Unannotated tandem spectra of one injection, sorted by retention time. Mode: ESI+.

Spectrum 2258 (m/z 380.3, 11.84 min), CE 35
249.1 24
312.0 100

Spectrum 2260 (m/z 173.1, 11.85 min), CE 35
59.3 51
115.2 24
117.3 41
127.2 28
130.4 24
131.2 32
132.1 78
145.2 93
150.2 26
152.5 45
155.1 100
156.2 88
158.3 26
164.2 76

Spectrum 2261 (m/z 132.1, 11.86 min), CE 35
86.3 100

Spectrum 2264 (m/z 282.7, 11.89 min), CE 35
86.2 36
132.3 100
170.0 13
194.0 7
223.5 9
236.1 14
239.1 13
240.1 26
241.1 10
246.0 17
247.1 42
264.1 18
265.1 69
273.1 33

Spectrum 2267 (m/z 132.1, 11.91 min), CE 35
86.3 100

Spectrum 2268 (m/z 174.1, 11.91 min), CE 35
73.4 15
102.4 9
114.3 22
115.3 66
118.3 17
128.2 34
132.1 41
143.6 9
146.4 23
151.8 25
153.2 46
156.2 100
157.3 40
165.0 42

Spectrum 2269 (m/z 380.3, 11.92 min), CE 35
249.1 20
312.0 100

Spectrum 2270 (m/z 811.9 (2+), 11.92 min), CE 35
666.9 8
680.3 32
681.0 38
722.8 6
723.5 14
736.6 27
737.4 100
788.9 25
794.1 12
1066.5 7
1067.5 5
1165.5 10
1166.5 13
1223.6 7

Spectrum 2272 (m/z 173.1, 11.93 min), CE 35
59.3 34
95.4 19
100.2 14
117.3 40
127.2 32
130.3 31
131.3 59
132.1 73
145.3 50
150.2 25
152.8 18
155.1 100
156.2 79
164.0 39

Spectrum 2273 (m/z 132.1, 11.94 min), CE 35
86.3 100

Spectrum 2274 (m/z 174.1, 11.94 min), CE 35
72.4 12
73.3 10
114.5 11
115.2 100
118.2 8
128.2 16
132.2 15
146.0 8
151.3 7
152.3 9
153.1 9
156.1 39
157.2 58
164.8 16

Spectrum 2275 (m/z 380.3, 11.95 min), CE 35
249.1 15
312.0 100

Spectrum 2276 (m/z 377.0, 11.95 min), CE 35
259.0 3
308.0 30
309.0 100

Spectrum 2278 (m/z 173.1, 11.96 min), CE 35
59.5 20
113.3 16
117.0 45
127.3 24
130.3 33
131.2 60
132.1 57
143.4 31
145.1 79
150.3 30
152.3 30
155.1 100
156.2 76
164.3 51

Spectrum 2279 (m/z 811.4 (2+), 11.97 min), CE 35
666.2 13
667.0 7
680.2 51
681.0 20
722.8 15
736.7 100
737.5 32
788.5 26
794.1 10
1066.4 8
1164.6 12
1165.5 20
1166.5 6
1222.5 8

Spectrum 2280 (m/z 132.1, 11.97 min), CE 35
86.3 100

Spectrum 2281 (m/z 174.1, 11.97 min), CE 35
72.4 5
73.3 7
97.4 3
114.2 17
115.3 100
118.2 5
128.2 17
132.3 12
143.9 3
145.8 3
152.7 5
156.1 31
157.2 59
165.3 6

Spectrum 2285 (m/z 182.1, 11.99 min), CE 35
136.2 25
165.1 100

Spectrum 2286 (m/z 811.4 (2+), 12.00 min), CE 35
666.3 17
680.2 55
680.9 12
722.8 12
728.5 5
736.8 100
737.4 31
788.5 24
793.6 9
1066.4 7
1164.5 8
1165.5 14
1166.5 6
1222.5 7

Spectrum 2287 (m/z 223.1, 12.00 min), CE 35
133.1 7
137.3 9
138.1 6
152.2 89
153.3 71
159.2 9
177.0 29
195.1 100
197.0 6
200.7 8
205.2 44
206.3 9
207.2 21
213.3 8

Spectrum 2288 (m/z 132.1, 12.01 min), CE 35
86.3 100

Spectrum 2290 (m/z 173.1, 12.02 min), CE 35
59.4 76
101.2 28
102.2 14
115.1 23
117.2 60
129.2 15
131.2 29
137.2 11
143.3 8
145.1 100
147.4 7
155.1 63
156.2 29
164.8 12

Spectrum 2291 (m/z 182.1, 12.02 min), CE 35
136.2 25
165.1 100

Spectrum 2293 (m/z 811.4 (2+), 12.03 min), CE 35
666.3 13
667.0 5
680.2 51
681.0 14
722.9 14
736.7 100
737.5 26
788.5 21
793.6 11
1066.5 8
1164.5 7
1165.5 16
1166.5 5
1222.6 8

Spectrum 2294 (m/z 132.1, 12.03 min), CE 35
86.3 100

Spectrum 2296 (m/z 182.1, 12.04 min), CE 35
136.3 24
165.1 100

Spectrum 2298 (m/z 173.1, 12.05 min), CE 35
59.5 82
101.0 8
115.1 50
117.2 90
127.2 10
129.2 15
131.1 21
143.3 8
145.1 36
153.1 12
155.2 100
161.1 9
163.1 7
164.7 14

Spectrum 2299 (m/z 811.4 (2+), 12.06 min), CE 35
666.1 11
680.2 43
681.0 13
722.8 12
736.9 100
737.9 5
788.5 19
793.3 5
794.1 6
1066.5 7
1164.7 7
1165.5 17
1166.5 4
1222.6 8

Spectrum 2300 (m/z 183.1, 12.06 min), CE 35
136.2 10
137.2 25
165.1 32
166.1 100

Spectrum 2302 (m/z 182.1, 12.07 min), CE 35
136.3 25
165.2 100

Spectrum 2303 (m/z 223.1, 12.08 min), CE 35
137.2 7
152.1 100
153.2 60
177.1 25
179.2 10
181.1 12
187.5 7
195.0 90
200.2 18
205.0 35
207.2 18
208.3 9
212.9 9
217.6 9

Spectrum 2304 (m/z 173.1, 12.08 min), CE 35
59.4 31
99.2 16
104.2 13
117.1 33
127.1 23
129.1 13
130.3 21
131.3 30
145.2 52
150.2 9
155.2 100
156.1 10
163.7 19
164.3 13

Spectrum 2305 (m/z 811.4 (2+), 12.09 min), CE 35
666.1 8
680.2 36
680.9 14
722.8 10
736.9 100
738.0 4
788.5 20
793.5 8
995.4 4
1066.5 6
1164.5 7
1165.5 13
1166.6 4
1222.6 7

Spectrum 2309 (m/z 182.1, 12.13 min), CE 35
136.2 26
165.1 100

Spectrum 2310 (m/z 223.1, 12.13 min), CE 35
137.2 10
149.5 7
152.1 100
153.3 44
166.2 6
177.1 27
179.1 6
187.2 7
195.1 34
200.1 7
205.1 55
207.1 29
213.0 9
213.9 11

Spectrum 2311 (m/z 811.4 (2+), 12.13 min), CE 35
666.2 14
679.9 21
680.5 54
722.9 16
736.7 100
737.5 38
788.4 20
789.0 7
793.9 6
1066.5 9
1164.6 9
1165.6 18
1166.5 7
1222.5 10

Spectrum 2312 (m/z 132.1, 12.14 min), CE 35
86.2 100

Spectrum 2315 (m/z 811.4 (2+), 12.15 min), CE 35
665.9 6
666.5 10
680.2 48
680.9 21
722.9 20
736.8 100
737.5 29
788.5 21
793.5 9
1066.5 5
1164.5 10
1165.5 18
1166.5 7
1222.5 6

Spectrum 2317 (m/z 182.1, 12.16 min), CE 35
136.2 27
165.2 100

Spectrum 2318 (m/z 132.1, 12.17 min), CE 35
86.3 100

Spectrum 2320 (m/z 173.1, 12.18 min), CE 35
59.3 14
113.2 26
117.3 14
127.1 31
130.3 26
131.3 42
132.2 51
145.4 29
149.7 13
152.4 21
155.0 100
156.1 26
161.3 17
163.9 30

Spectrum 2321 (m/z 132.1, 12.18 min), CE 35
86.3 100

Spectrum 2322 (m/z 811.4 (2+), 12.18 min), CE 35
666.4 19
680.2 51
680.9 16
722.9 20
728.0 7
736.8 100
737.4 29
788.4 20
789.1 6
793.4 6
1066.5 8
1164.5 9
1165.5 18
1222.4 9

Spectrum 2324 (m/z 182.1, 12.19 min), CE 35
136.2 26
165.1 100

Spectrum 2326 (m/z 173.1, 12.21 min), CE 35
59.4 25
99.2 20
113.2 44
117.2 34
130.4 34
131.3 48
132.3 85
145.2 45
149.9 33
152.3 97
155.2 100
156.1 63
160.8 26
164.1 28

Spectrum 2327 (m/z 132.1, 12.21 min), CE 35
86.3 100

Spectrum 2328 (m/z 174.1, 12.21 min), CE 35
114.3 48
118.2 20
128.2 100
130.3 15
132.3 63
133.3 21
150.7 52
152.6 19
153.4 95
156.1 75
157.3 38
162.2 46
165.0 89
174.0 16

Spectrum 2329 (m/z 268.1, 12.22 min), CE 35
136.2 100

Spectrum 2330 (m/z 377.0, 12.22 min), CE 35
308.1 46
309.1 100

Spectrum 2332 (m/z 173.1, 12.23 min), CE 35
59.3 32
113.2 55
114.3 18
117.2 21
127.2 40
130.5 27
131.2 46
132.2 64
145.3 41
150.3 16
151.2 15
152.5 54
155.1 100
156.2 63

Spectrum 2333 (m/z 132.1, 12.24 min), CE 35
86.3 100

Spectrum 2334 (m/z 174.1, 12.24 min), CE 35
114.2 46
118.2 31
128.3 100
130.5 23
132.4 49
144.3 26
145.3 43
146.2 27
151.3 19
153.4 90
156.2 57
157.3 48
162.0 19
164.8 48

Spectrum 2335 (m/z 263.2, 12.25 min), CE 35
132.3 70
150.3 5
166.2 7
183.2 10
203.2 4
207.1 10
216.3 16
217.2 100
219.1 7
228.2 5
232.4 4
235.0 8
245.1 52
254.0 9

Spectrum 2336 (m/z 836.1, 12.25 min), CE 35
417.1 29
455.8 19
473.1 33
682.7 76
688.4 27
696.8 81
720.5 19
739.4 43
753.4 76
794.9 59
802.9 100
813.6 81
820.3 40
826.6 63

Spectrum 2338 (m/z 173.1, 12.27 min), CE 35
59.4 25
113.3 80
114.2 14
117.1 26
127.1 23
128.9 20
130.4 17
131.4 45
132.2 77
145.2 22
150.3 18
152.5 49
155.1 100
156.2 57

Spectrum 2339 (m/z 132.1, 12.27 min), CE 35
86.3 100

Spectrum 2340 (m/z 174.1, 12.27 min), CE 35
118.4 13
128.2 87
130.3 25
132.2 86
133.2 21
143.7 19
146.2 28
153.1 100
156.1 64
157.2 14
159.0 32
161.5 15
162.2 16
164.9 40

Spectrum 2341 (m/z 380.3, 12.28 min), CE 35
173.1 2
248.5 4
249.2 30
311.9 100

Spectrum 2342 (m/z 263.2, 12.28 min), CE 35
86.2 7
125.4 5
132.3 100
150.2 5
183.4 7
203.3 17
207.2 6
217.1 83
219.2 9
235.1 9
245.2 50
246.1 8
248.2 8
254.2 10

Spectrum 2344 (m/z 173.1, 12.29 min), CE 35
59.4 42
113.2 39
114.2 37
115.2 18
117.3 38
127.2 33
130.2 35
131.2 34
132.1 81
145.3 28
152.2 56
155.1 100
156.2 75
161.8 22

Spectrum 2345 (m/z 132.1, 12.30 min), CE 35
86.3 100

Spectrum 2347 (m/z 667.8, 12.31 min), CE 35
297.2 22
362.0 72
436.5 35
531.6 42
533.8 27
535.9 100
536.8 26
545.1 23
620.8 57
623.2 32
624.6 55
635.9 25
649.4 39
650.2 34

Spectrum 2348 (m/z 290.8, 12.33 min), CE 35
159.1 17
175.4 13
201.1 23
227.0 18
242.1 15
244.1 41
245.1 58
249.3 15
255.2 37
270.0 32
272.0 46
273.0 100
281.3 21
286.8 17

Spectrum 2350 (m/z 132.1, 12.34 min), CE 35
86.3 100

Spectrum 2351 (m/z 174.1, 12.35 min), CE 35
114.3 34
118.3 39
128.1 64
132.3 26
133.1 14
146.1 66
152.1 15
153.2 100
156.2 68
157.3 36
159.1 20
162.0 24
164.7 52
165.3 41

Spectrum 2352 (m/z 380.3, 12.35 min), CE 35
249.1 18
311.9 100

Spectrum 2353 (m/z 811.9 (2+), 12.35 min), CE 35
666.6 15
680.1 24
680.9 48
722.7 6
723.6 13
736.7 34
737.4 100
789.0 26
793.8 8
794.6 6
1165.6 12
1166.5 14
1222.7 6
1223.6 6

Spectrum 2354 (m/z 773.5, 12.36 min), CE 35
289.2 37
419.9 29
439.8 17
449.1 84
561.2 37
592.4 43
635.5 62
690.6 52
699.4 49
707.2 100
729.3 85
755.2 61
756.3 28

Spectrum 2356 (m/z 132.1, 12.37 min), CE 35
86.3 100

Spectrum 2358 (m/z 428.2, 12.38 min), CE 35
132.3 100
135.1 9
136.2 7
185.3 9
279.1 2
296.7 7
297.3 4
314.9 7
315.9 2
341.2 2
382.2 2
410.1 3

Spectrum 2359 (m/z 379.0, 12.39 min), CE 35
310.0 39
311.0 100

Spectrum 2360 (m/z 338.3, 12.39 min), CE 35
132.2 95
133.2 3
151.2 7
207.1 100
320.1 6
321.1 3

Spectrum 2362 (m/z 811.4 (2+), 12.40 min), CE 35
666.2 11
666.9 7
679.9 16
680.5 44
723.0 13
728.1 7
736.8 100
737.4 32
788.4 25
1066.4 9
1164.5 9
1165.5 16
1166.6 8
1222.4 8

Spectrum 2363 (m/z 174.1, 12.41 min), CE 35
114.3 28
128.3 37
132.3 52
133.2 11
143.1 15
143.8 28
145.3 11
146.3 18
151.1 31
153.0 100
153.9 39
156.1 49
157.1 17
165.2 45

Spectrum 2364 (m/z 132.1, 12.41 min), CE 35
86.3 100

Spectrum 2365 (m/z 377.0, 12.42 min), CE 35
308.0 38
309.0 100

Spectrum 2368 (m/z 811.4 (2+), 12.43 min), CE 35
666.2 14
680.2 52
681.0 16
722.7 13
736.3 15
737.0 100
788.2 14
789.0 8
793.6 9
1066.5 8
1164.5 8
1165.5 14
1166.5 6
1222.5 9

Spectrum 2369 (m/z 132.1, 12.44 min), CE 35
86.3 100

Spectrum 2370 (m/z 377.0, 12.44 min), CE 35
308.0 34
308.9 100

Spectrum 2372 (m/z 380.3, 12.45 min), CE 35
249.1 5
311.9 100

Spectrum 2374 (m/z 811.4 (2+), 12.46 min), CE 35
666.2 14
680.2 42
681.0 11
722.8 13
728.1 5
736.9 100
788.3 15
789.0 9
793.7 7
1066.4 5
1164.5 7
1165.5 13
1166.6 5
1222.5 6

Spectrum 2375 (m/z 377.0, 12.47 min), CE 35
308.0 32
309.0 100
331.1 2

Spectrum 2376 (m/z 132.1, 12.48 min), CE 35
86.2 100

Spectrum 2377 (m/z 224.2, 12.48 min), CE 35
144.5 4
164.6 7
165.3 13
173.7 4
175.4 4
178.1 10
182.6 16
183.3 15
196.2 6
201.4 4
206.2 15
207.1 100
208.1 9
215.0 13

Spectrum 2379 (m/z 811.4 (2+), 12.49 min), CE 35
666.6 20
679.9 21
680.5 52
722.7 14
723.5 8
736.8 100
737.5 33
788.5 26
793.6 14
1066.4 7
1164.4 8
1165.5 18
1166.6 7
1222.5 9

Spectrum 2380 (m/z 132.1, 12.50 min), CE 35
86.2 100

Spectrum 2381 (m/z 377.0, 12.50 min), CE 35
308.0 30
309.0 100

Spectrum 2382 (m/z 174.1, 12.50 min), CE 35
114.1 41
118.2 23
128.2 72
131.2 14
132.3 32
146.1 25
150.7 40
152.3 14
153.2 54
153.9 16
156.1 100
157.3 15
162.7 15
164.9 39

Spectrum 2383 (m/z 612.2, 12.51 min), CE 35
195.3 22
366.1 22
367.5 18
397.2 44
398.2 86
399.2 96
400.3 44
438.2 19
448.2 18
449.4 100
450.2 88
451.2 64
579.1 36
580.2 51

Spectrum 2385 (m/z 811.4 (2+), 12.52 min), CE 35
666.4 17
680.3 68
722.8 14
723.4 4
727.7 5
728.5 5
736.8 100
737.5 20
788.4 26
793.6 10
1066.5 7
1164.5 7
1165.5 17
1222.6 7

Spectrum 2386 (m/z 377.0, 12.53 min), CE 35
308.0 29
309.0 100

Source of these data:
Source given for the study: Spinacia oleracea
Acquired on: LTQ-FT (Thermo Fisher Scientific)
Sample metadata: organism: Spinacia oleracea; tissue: leaf; cultivar: Nihon
Data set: Comparison of leaf metabolites among spinach varieties
